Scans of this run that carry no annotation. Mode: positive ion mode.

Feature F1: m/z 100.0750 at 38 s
Big peaks [>40%]: [100.0730]
Mid-size peaks [10-40%]: [90.9500; 88.0209]
Small peaks [<10%]: [89.9973]

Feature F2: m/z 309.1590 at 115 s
Big peaks [>40%]: [309.1545; 280.1206; 225.0741]
Mid-size peaks [10-40%]: [282.1393; 275.0922; 231.0710; 228.2277; 226.0771; 203.0908; 178.0361]

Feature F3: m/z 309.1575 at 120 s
Big peaks [>40%]: [309.1568]
Mid-size peaks [10-40%]: [280.1228; 275.0936; 225.0750]
Small peaks [<10%]: [294.0667; 202.1056; 187.0404; 181.0491; 173.0434; 86.0928]

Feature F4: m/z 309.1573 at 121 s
Big peaks [>40%]: [309.1582; 280.1223; 225.0747]
Mid-size peaks [10-40%]: [307.1936; 275.0940; 260.0799; 233.1189; 181.0485; 173.0528; 129.1018]

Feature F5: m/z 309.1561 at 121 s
Big peaks [>40%]: [309.1547; 280.1217; 225.0697]
Mid-size peaks [10-40%]: [307.1595; 275.0946; 181.0498; 175.0316]
Small peaks [<10%]: [305.0736; 271.0954; 245.0882]

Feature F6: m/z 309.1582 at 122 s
Big peaks [>40%]: [309.1557; 275.0885]
Mid-size peaks [10-40%]: [290.1555; 280.1273; 275.1293; 225.0719; 209.0623; 181.0505; 173.0544; 123.1206]

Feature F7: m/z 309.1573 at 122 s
Big peaks [>40%]: [309.1565]
Mid-size peaks [10-40%]: [280.1201; 275.0922; 225.0752]
Small peaks [<10%]: [281.1215; 276.0891; 226.0820; 191.0750; 187.0586; 151.0364]

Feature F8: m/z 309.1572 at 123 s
Big peaks [>40%]: [309.1573; 280.1216]
Mid-size peaks [10-40%]: [275.0938; 225.0742; 129.0247; 86.0948]
Small peaks [<10%]: [307.1660; 226.0835; 204.9810; 182.0535]

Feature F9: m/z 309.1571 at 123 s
Big peaks [>40%]: [309.1569]
Mid-size peaks [10-40%]: [280.1227; 275.0907; 225.0753]
Small peaks [<10%]: [262.1129; 260.0612; 226.0879; 181.0467; 173.0512; 129.0276]

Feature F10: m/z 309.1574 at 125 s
Big peaks [>40%]: [309.1589]
Mid-size peaks [10-40%]: [280.1220; 275.0939; 225.0764]
Small peaks [<10%]: [276.0939; 260.0648; 226.0890; 181.0522; 152.0437; 86.0984]

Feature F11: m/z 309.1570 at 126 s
Big peaks [>40%]: [280.1220; 275.0946; 225.0768; 129.0228]
Mid-size peaks [10-40%]: [309.1565; 276.0923; 231.0644; 181.0485; 173.0447; 86.0957]

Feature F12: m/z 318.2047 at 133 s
Big peaks [>40%]: [201.1258; 187.1069; 173.1260; 159.1105]
Mid-size peaks [10-40%]: [227.1850; 211.1069; 199.1785; 132.1013; 120.0520; 86.0994]

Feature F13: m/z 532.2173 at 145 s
Big peaks [>40%]: [532.2161; 473.1447]
Mid-size peaks [10-40%]: [474.1495]
Small peaks [<10%]: [342.1069; 297.1060; 275.0944; 237.0934; 231.0641; 215.1407; 164.0698]

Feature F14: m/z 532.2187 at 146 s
Big peaks [>40%]: [532.2158; 473.1431]
Mid-size peaks [10-40%]: [474.1499; 342.1105; 297.1113; 275.0940; 231.0627]
Small peaks [<10%]: [282.0896; 265.0854; 233.0556]

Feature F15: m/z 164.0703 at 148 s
Big peaks [>40%]: [164.0716]
Mid-size peaks [10-40%]: [146.0620; 118.0615]
Small peaks [<10%]: [136.0769; 115.0464; 110.0599]

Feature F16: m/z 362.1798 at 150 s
Big peaks [>40%]: [362.1778]
Mid-size peaks [10-40%]: [201.1232; 107.0488; 86.0960]
Small peaks [<10%]: [360.2049; 327.1876; 242.1360; 229.1175; 217.1352; 169.0496]

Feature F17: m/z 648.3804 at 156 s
Big peaks [>40%]: [648.3854; 632.3647; 631.3550; 426.6819; 342.1339; 232.1045; 196.1095; 136.0724; 133.0795; 111.0407]

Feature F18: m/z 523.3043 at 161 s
Big peaks [>40%]: [177.1111; 133.0840; 89.0567]
Mid-size peaks [10-40%]: [256.0982; 168.1025; 151.0917; 126.0915; 120.0822; 110.0685; 86.0990]

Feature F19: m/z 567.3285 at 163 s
Big peaks [>40%]: [564.2961; 177.1110; 133.0856; 89.0585]
Mid-size peaks [10-40%]: [565.2860; 564.7922; 375.1950; 239.1402; 129.1039; 111.0423]

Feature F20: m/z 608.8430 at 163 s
Big peaks [>40%]: [89.0593]
Mid-size peaks [10-40%]: [305.1607; 261.1316; 207.0522; 199.0937; 177.1116; 155.0727; 133.0856]
Small peaks [<10%]: [349.1855; 251.0772]

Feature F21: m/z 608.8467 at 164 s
Big peaks [>40%]: [133.0852; 89.0594]
Mid-size peaks [10-40%]: [393.2147; 349.1801; 345.1774; 344.1692; 327.2234; 180.1011; 177.1079; 175.0986]

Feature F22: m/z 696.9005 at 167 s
Big peaks [>40%]: [133.0838; 89.0581; 87.0426]
Mid-size peaks [10-40%]: [437.2387; 393.2145; 305.1561; 199.1004; 177.1148; 153.0474; 137.0553]

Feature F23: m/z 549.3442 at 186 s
Big peaks [>40%]: [549.3464; 301.1903; 300.1840; 299.1757; 225.1413]
Mid-size peaks [10-40%]: [426.2775; 302.2054; 285.1646; 226.1447; 183.0886]

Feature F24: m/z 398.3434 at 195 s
Big peaks [>40%]: [398.3445]
Small peaks [<10%]: [381.1799; 371.2799; 295.0920; 263.1157; 238.1629; 216.1628; 145.1012; 137.1269; 80.0581]

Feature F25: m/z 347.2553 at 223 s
Big peaks [>40%]: [347.2564]
Mid-size peaks [10-40%]: [345.2433]
Small peaks [<10%]: [345.2828; 327.1649; 306.6646; 302.6758; 250.0938; 227.2060; 194.9967; 117.0036]

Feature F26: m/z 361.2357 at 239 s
Big peaks [>40%]: [361.2329]
Small peaks [<10%]: [334.2506; 318.2450; 311.0996; 270.2776; 260.1055; 218.0845; 208.1294; 163.0336; 154.0231]

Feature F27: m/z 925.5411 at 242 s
Big peaks [>40%]: [922.0102; 437.1944]
Mid-size peaks [10-40%]: [923.0114; 438.1972]
Small peaks [<10%]: [789.9916; 677.9789; 439.2003; 247.9322; 246.9208; 229.9190]

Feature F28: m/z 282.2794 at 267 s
Big peaks [>40%]: [282.2816]
Mid-size peaks [10-40%]: [252.2732; 221.1277; 81.0710]
Small peaks [<10%]: [245.2188; 235.1899; 211.0704; 175.1395; 149.1327; 126.1381]

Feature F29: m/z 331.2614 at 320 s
Big peaks [>40%]: [331.2592]
Mid-size peaks [10-40%]: [312.3191; 273.2603]
Small peaks [<10%]: [309.0490; 294.3238; 278.1984; 230.0633; 165.1453; 109.1007]

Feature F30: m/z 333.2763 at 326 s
Big peaks [>40%]: [333.2789]
Mid-size peaks [10-40%]: [312.1676; 298.1167; 296.7027; 220.0055; 219.2121; 208.1288; 193.2018; 149.0570; 81.0668]

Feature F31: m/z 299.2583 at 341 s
Big peaks [>40%]: [299.2596]
Mid-size peaks [10-40%]: [281.2479; 263.2386; 253.2518; 245.2256; 141.1273; 83.0844]
Small peaks [<10%]: [123.1162; 97.1010; 81.0690]

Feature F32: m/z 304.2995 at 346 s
Big peaks [>40%]: [304.3014]
Mid-size peaks [10-40%]: [80.0477]
Small peaks [<10%]: [300.3214; 284.2210; 241.8790; 229.1917; 220.9376; 160.1149; 142.9613; 85.1028]

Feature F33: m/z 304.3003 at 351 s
Big peaks [>40%]: [304.3017]
Mid-size peaks [10-40%]: [80.0508]
Small peaks [<10%]: [285.2809; 285.2594; 266.0072; 216.0197; 139.1130; 134.9926; 107.0861; 81.0513]

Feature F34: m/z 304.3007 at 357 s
Big peaks [>40%]: [304.3016; 80.0483]
Small peaks [<10%]: [264.1497; 85.0920]

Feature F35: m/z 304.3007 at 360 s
Big peaks [>40%]: [304.3032]
Mid-size peaks [10-40%]: [80.0472]
Small peaks [<10%]: [287.2291; 225.0426; 224.9854; 219.8746; 207.1474; 123.1149; 119.0872; 109.1016]

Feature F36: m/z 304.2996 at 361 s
Big peaks [>40%]: [304.3030]
Mid-size peaks [10-40%]: [80.0469]
Small peaks [<10%]: [260.3033; 201.0146; 189.1634; 181.1145; 137.0592; 111.0434; 81.0537]

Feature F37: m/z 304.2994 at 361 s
Big peaks [>40%]: [304.3016]
Mid-size peaks [10-40%]: [80.0488]
Small peaks [<10%]: [185.1315; 159.0788]

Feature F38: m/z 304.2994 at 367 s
Big peaks [>40%]: [304.3033; 80.0507]
Mid-size peaks [10-40%]: [206.0401; 174.1493; 105.0684]
Small peaks [<10%]: [161.1360; 118.0737; 87.0386]

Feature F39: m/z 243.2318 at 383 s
Big peaks [>40%]: [243.2329]
Small peaks [<10%]: [223.2067; 205.2127; 191.1662; 173.1531; 167.1410; 153.1286; 95.0876; 93.0688; 85.0980]

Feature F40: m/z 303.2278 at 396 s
Big peaks [>40%]: [303.2311]
Mid-size peaks [10-40%]: [287.2341; 256.8036; 235.1669; 225.0806; 193.1639; 189.1707; 97.0271; 81.0313; 80.0469]

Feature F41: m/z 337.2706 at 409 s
Big peaks [>40%]: [337.2707]
Mid-size peaks [10-40%]: [335.2191]
Small peaks [<10%]: [310.3036; 303.2566; 295.1903; 209.1297; 178.0597; 167.9950; 167.1411; 109.0994]

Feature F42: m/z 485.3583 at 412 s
Big peaks [>40%]: [485.3613]
Mid-size peaks [10-40%]: [483.3698]
Small peaks [<10%]: [482.4194; 431.2057; 410.3578; 313.2798; 231.1939; 149.1319; 135.1151; 120.0958]

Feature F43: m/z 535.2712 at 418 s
Big peaks [>40%]: [535.2709]
Mid-size peaks [10-40%]: [419.2220]
Small peaks [<10%]: [507.2830; 447.2185; 435.2522; 434.2409; 433.1981; 405.2051; 403.1956; 389.1743]

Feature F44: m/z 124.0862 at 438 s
Big peaks [>40%]: [124.0878]
Mid-size peaks [10-40%]: [124.0418]

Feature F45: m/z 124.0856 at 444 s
Big peaks [>40%]: [124.0855]
Small peaks [<10%]: [98.0622]

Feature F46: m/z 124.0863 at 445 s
Big peaks [>40%]: [124.0836]
Small peaks [<10%]: [95.0565; 83.0625]

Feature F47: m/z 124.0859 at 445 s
Big peaks [>40%]: [124.0846]
Mid-size peaks [10-40%]: [124.0290; 123.0888]
Small peaks [<10%]: [124.1125]

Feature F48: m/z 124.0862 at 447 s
Big peaks [>40%]: [124.0856]
Small peaks [<10%]: [124.0536; 124.0341; 123.0278]

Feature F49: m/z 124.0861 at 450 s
Big peaks [>40%]: [124.0851]
Mid-size peaks [10-40%]: [124.0355]
Small peaks [<10%]: [123.9616; 123.0909]

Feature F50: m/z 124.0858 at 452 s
Big peaks [>40%]: [124.0869]
Mid-size peaks [10-40%]: [83.0577]

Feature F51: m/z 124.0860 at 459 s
Big peaks [>40%]: [124.0868]
Small peaks [<10%]: [107.0536]

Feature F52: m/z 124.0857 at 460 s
Big peaks [>40%]: [124.0882]
Mid-size peaks [10-40%]: [123.9662; 123.0893]
Small peaks [<10%]: [124.0338; 123.0598]

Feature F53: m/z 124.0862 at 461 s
Big peaks [>40%]: [124.0862]
Small peaks [<10%]: [107.0623]

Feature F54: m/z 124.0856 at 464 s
Big peaks [>40%]: [124.0860]
Mid-size peaks [10-40%]: [107.0648]
Small peaks [<10%]: [84.0552]

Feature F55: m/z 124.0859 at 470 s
Big peaks [>40%]: [124.0871]
Small peaks [<10%]: [83.0585]

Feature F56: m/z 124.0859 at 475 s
Big peaks [>40%]: [124.0861]
Small peaks [<10%]: [83.0578]

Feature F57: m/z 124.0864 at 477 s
Big peaks [>40%]: [124.0863]
Small peaks [<10%]: [97.0623]

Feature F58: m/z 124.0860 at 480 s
Big peaks [>40%]: [124.0867]
Small peaks [<10%]: [97.0728]

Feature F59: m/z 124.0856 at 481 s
Big peaks [>40%]: [124.0853]
Small peaks [<10%]: [95.0426; 83.0599]

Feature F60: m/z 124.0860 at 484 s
Big peaks [>40%]: [124.0857]
Mid-size peaks [10-40%]: [124.0343; 123.0898]

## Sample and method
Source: Homo sapiens
MS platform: maXis
Study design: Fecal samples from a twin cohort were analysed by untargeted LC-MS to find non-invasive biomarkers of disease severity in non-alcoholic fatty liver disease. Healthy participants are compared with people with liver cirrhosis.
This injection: material: feces; extract: methanol-water (1:1); clinical group: liver cirrhosis; method: reverse phase C18, ESI positive, maXis II
Study: twin study
